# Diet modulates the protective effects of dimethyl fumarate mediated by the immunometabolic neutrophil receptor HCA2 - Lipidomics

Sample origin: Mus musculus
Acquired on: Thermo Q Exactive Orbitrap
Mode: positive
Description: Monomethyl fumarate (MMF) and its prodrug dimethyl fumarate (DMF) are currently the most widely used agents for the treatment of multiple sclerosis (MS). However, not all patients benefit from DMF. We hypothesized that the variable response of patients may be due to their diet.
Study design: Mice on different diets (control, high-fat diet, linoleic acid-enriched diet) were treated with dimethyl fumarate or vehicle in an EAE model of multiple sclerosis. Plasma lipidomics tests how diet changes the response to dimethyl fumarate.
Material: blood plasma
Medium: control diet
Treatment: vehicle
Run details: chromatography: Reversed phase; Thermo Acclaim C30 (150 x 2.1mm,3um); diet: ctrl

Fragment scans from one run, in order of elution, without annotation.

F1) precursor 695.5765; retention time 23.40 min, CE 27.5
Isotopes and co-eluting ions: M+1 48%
strong (>30%): 91.951 327.233
medium (5-30%): 104.046 128.849

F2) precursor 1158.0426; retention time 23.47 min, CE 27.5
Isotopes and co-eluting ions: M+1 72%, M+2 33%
strong (>30%): 91.947 91.954 93.883 226.952 281.777 284.297 576.406 897.616
medium (5-30%): 107.992 763.062

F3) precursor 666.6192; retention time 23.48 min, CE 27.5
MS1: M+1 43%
strong (>30%): 77.074 91.951 154.916 238.761 530.219 530.755
medium (5-30%): 67.022 77.950 109.125

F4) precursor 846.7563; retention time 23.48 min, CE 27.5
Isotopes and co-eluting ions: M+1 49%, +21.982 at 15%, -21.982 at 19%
strong (>30%): 91.950 249.792 517.764 520.276

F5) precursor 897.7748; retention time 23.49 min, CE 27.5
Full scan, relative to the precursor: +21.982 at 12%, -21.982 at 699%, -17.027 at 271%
strong (>30%): 91.948 91.954 641.517
medium (5-30%): 97.357 195.348

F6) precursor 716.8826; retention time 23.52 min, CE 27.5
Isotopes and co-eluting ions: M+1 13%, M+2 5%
strong (>30%): 73.066 91.952 115.976 226.952 240.968 244.814 266.987 650.361

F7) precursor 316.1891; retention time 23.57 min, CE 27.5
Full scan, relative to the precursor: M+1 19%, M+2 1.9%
strong (>30%): 316.189
medium (5-30%): 91.952 260.127
weak (<5%): 72.916

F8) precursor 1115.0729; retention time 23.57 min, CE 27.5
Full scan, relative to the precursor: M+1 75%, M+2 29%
strong (>30%): 91.952 815.783
medium (5-30%): 97.102 103.918 190.086 226.952 753.745

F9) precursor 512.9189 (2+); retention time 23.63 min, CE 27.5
strong (>30%): 72.962 79.039 91.949 91.954 223.471 334.273 461.583 656.260

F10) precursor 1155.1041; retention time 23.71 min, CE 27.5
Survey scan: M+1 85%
strong (>30%): 91.948 91.954 603.533 855.812
medium (5-30%): 88.912 214.928 845.654

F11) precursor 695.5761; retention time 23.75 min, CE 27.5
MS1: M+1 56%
strong (>30%): 91.951 327.230 695.567
medium (5-30%): 77.006 87.936 174.983 365.213 425.048 519.621 542.476

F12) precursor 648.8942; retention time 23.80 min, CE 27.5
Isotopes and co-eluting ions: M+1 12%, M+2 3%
strong (>30%): 74.068 91.952 95.062 240.969 302.692
medium (5-30%): 54.066 56.009 56.973
